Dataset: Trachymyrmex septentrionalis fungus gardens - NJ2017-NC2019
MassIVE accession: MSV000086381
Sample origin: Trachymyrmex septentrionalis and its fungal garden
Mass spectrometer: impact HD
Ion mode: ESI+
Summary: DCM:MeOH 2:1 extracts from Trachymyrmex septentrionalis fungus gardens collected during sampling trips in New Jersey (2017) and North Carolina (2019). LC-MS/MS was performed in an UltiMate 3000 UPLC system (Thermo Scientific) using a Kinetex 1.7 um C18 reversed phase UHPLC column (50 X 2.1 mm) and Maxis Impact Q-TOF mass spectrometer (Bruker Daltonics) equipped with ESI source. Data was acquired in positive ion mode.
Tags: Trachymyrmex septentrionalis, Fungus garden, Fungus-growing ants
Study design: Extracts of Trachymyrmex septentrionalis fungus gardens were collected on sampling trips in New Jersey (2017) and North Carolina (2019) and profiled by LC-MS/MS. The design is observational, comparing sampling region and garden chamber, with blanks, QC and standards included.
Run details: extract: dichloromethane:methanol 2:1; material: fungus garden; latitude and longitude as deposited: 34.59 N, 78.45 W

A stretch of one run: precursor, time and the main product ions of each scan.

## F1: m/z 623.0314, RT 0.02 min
mz 331.943 intensity 86, mz 333.937 intensity 44, mz 351.949 intensity 58, mz 393.962 intensity 170, mz 413.971 intensity 113, mz 415.965 intensity 115, mz 455.982 intensity 154, mz 457.978 intensity 43, mz 475.989 intensity 172, mz 477.985 intensity 327, mz 540.004 intensity 851, mz 541.006 intensity 96, mz 558.015 intensity 260, mz 623.032 intensity 999

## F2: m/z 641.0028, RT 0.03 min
mz 602.020 intensity 999, mz 603.024 intensity 132, mz 641.000 intensity 123

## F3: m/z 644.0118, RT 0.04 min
mz 582.036 intensity 53, mz 602.023 intensity 308, mz 644.010 intensity 999

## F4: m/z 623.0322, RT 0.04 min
mz 289.930 intensity 54, mz 331.943 intensity 80, mz 351.951 intensity 65, mz 393.963 intensity 177, mz 413.969 intensity 108, mz 415.965 intensity 122, mz 455.983 intensity 155, mz 457.979 intensity 60, mz 475.990 intensity 150, mz 477.985 intensity 320, mz 540.004 intensity 753, mz 541.005 intensity 83, mz 558.016 intensity 276, mz 623.032 intensity 999

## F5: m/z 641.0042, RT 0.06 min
mz 602.019 intensity 999

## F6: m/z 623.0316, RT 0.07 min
mz 289.930 intensity 45, mz 331.942 intensity 95, mz 351.950 intensity 56, mz 393.962 intensity 173, mz 413.970 intensity 109, mz 415.966 intensity 105, mz 455.983 intensity 131, mz 457.978 intensity 55, mz 475.990 intensity 174, mz 477.986 intensity 313, mz 540.004 intensity 838, mz 541.007 intensity 108, mz 558.016 intensity 263, mz 623.032 intensity 999

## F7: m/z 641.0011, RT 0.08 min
mz 540.007 intensity 181, mz 602.020 intensity 999, mz 622.028 intensity 189, mz 641.007 intensity 323

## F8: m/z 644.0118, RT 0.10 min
mz 538.010 intensity 39, mz 582.021 intensity 44, mz 602.018 intensity 255, mz 603.023 intensity 42, mz 644.010 intensity 999

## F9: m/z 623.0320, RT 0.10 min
mz 289.929 intensity 45, mz 331.943 intensity 82, mz 351.951 intensity 52, mz 393.962 intensity 186, mz 413.969 intensity 90, mz 415.965 intensity 104, mz 455.982 intensity 152, mz 457.979 intensity 57, mz 475.989 intensity 144, mz 477.985 intensity 275, mz 540.004 intensity 807, mz 541.005 intensity 86, mz 558.014 intensity 246, mz 623.032 intensity 999

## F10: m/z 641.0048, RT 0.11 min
mz 602.023 intensity 999, mz 641.006 intensity 274

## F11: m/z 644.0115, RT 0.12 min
mz 602.023 intensity 208, mz 603.023 intensity 62, mz 622.029 intensity 44, mz 644.013 intensity 999

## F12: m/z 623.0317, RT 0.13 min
mz 289.929 intensity 56, mz 331.943 intensity 103, mz 351.951 intensity 65, mz 393.964 intensity 184, mz 413.970 intensity 118, mz 415.965 intensity 92, mz 455.982 intensity 133, mz 457.978 intensity 41, mz 475.989 intensity 189, mz 477.985 intensity 308, mz 540.004 intensity 819, mz 541.007 intensity 79, mz 558.015 intensity 271, mz 623.032 intensity 999

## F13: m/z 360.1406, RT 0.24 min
mz 68.994 intensity 75, mz 80.997 intensity 70, mz 84.992 intensity 999, mz 87.008 intensity 42, mz 91.004 intensity 74, mz 96.995 intensity 358, mz 99.011 intensity 111, mz 108.996 intensity 237, mz 115.008 intensity 105, mz 127.010 intensity 698, mz 145.023 intensity 932, mz 146.026 intensity 57, mz 162.051 intensity 53, mz 163.036 intensity 227

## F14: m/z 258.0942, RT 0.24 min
mz 86.061 intensity 245, mz 98.951 intensity 154, mz 104.074 intensity 695, mz 124.970 intensity 999, mz 166.038 intensity 110, mz 184.051 intensity 652, mz 258.093 intensity 60

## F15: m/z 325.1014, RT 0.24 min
mz 84.993 intensity 364, mz 96.995 intensity 139, mz 108.996 intensity 69, mz 127.010 intensity 167, mz 145.023 intensity 139, mz 175.034 intensity 999, mz 176.037 intensity 52, mz 235.049 intensity 42

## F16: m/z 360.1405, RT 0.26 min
mz 68.995 intensity 56, mz 80.997 intensity 46, mz 84.993 intensity 999, mz 87.009 intensity 43, mz 91.004 intensity 68, mz 96.994 intensity 403, mz 99.011 intensity 88, mz 108.997 intensity 225, mz 115.008 intensity 100, mz 127.010 intensity 610, mz 128.014 intensity 42, mz 145.022 intensity 694, mz 163.035 intensity 164

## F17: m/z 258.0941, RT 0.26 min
mz 86.061 intensity 249, mz 98.951 intensity 178, mz 104.074 intensity 675, mz 105.077 intensity 45, mz 124.010 intensity 228, mz 124.970 intensity 999, mz 166.039 intensity 119, mz 184.051 intensity 629, mz 258.094 intensity 55

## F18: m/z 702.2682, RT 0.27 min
mz 84.993 intensity 162, mz 96.994 intensity 44, mz 127.010 intensity 188, mz 145.023 intensity 914, mz 146.026 intensity 60, mz 163.036 intensity 999, mz 164.039 intensity 86, mz 180.063 intensity 85, mz 198.076 intensity 69, mz 289.078 intensity 64, mz 325.102 intensity 433, mz 326.105 intensity 64, mz 360.140 intensity 336, mz 365.096 intensity 315

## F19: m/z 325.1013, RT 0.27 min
mz 84.993 intensity 999, mz 96.994 intensity 354, mz 99.011 intensity 135, mz 100.990 intensity 83, mz 108.997 intensity 265, mz 115.008 intensity 159, mz 127.009 intensity 613, mz 130.020 intensity 82, mz 136.033 intensity 133, mz 144.039 intensity 112, mz 145.023 intensity 440, mz 163.036 intensity 82, mz 175.033 intensity 587, mz 208.062 intensity 208

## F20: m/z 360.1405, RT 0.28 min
mz 68.995 intensity 63, mz 80.997 intensity 66, mz 84.992 intensity 999, mz 85.995 intensity 61, mz 87.009 intensity 53, mz 91.004 intensity 88, mz 96.995 intensity 387, mz 99.009 intensity 75, mz 108.996 intensity 262, mz 115.009 intensity 111, mz 127.010 intensity 622, mz 145.022 intensity 747, mz 146.026 intensity 50, mz 163.036 intensity 150

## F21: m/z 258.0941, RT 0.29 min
mz 86.061 intensity 279, mz 98.950 intensity 157, mz 104.074 intensity 697, mz 105.077 intensity 50, mz 124.010 intensity 395, mz 124.970 intensity 999, mz 130.022 intensity 47, mz 166.039 intensity 98, mz 184.051 intensity 577, mz 258.093 intensity 47

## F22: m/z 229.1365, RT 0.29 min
mz 70.026 intensity 156, mz 84.046 intensity 50, mz 96.046 intensity 72, mz 114.024 intensity 98, mz 124.045 intensity 50, mz 142.059 intensity 999, mz 143.062 intensity 65, mz 165.078 intensity 62, mz 170.057 intensity 43, mz 229.136 intensity 791

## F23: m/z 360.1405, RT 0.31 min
mz 80.996 intensity 91, mz 84.993 intensity 999, mz 91.003 intensity 73, mz 92.999 intensity 100, mz 96.994 intensity 231, mz 99.010 intensity 158, mz 108.996 intensity 229, mz 115.009 intensity 90, mz 127.010 intensity 850, mz 141.998 intensity 88, mz 145.023 intensity 759, mz 163.035 intensity 188, mz 175.035 intensity 103, mz 181.984 intensity 94

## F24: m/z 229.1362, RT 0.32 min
mz 70.027 intensity 180, mz 84.009 intensity 45, mz 84.044 intensity 94, mz 96.048 intensity 84, mz 98.942 intensity 47, mz 114.024 intensity 128, mz 114.060 intensity 51, mz 124.046 intensity 44, mz 138.064 intensity 60, mz 142.059 intensity 999, mz 143.062 intensity 115, mz 165.078 intensity 90, mz 229.136 intensity 974

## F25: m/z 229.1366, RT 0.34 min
mz 70.026 intensity 150, mz 96.047 intensity 62, mz 114.023 intensity 102, mz 114.061 intensity 45, mz 124.045 intensity 58, mz 142.059 intensity 999, mz 143.063 intensity 49, mz 165.077 intensity 83, mz 229.136 intensity 852

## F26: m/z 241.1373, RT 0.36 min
mz 70.027 intensity 11, mz 84.045 intensity 48, mz 98.062 intensity 18, mz 114.025 intensity 11, mz 116.040 intensity 7, mz 128.078 intensity 50, mz 140.041 intensity 7, mz 144.074 intensity 24, mz 158.060 intensity 7, mz 168.077 intensity 16, mz 196.076 intensity 112, mz 197.079 intensity 13, mz 213.140 intensity 19, mz 241.138 intensity 999

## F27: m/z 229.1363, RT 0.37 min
mz 70.026 intensity 164, mz 96.047 intensity 66, mz 114.023 intensity 88, mz 114.060 intensity 57, mz 116.039 intensity 41, mz 124.046 intensity 73, mz 142.059 intensity 999, mz 143.062 intensity 73, mz 165.076 intensity 62, mz 229.136 intensity 794

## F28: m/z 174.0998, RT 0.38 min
mz 71.022 intensity 182, mz 86.025 intensity 256, mz 87.009 intensity 512, mz 91.021 intensity 73, mz 103.021 intensity 93, mz 104.037 intensity 64, mz 128.022 intensity 248, mz 129.026 intensity 129, mz 130.036 intensity 906, mz 131.036 intensity 57, mz 132.015 intensity 81, mz 146.033 intensity 999, mz 147.035 intensity 70, mz 174.100 intensity 515

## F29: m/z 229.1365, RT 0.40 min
mz 70.026 intensity 190, mz 96.045 intensity 56, mz 114.024 intensity 116, mz 114.061 intensity 54, mz 124.047 intensity 47, mz 142.059 intensity 999, mz 143.062 intensity 66, mz 170.056 intensity 41, mz 229.136 intensity 936

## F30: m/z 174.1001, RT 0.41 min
mz 71.022 intensity 65, mz 83.016 intensity 62, mz 86.024 intensity 105, mz 87.008 intensity 234, mz 103.021 intensity 92, mz 118.035 intensity 54, mz 128.020 intensity 292, mz 129.020 intensity 69, mz 130.036 intensity 607, mz 131.039 intensity 117, mz 133.025 intensity 58, mz 146.033 intensity 999, mz 161.022 intensity 57, mz 174.099 intensity 237
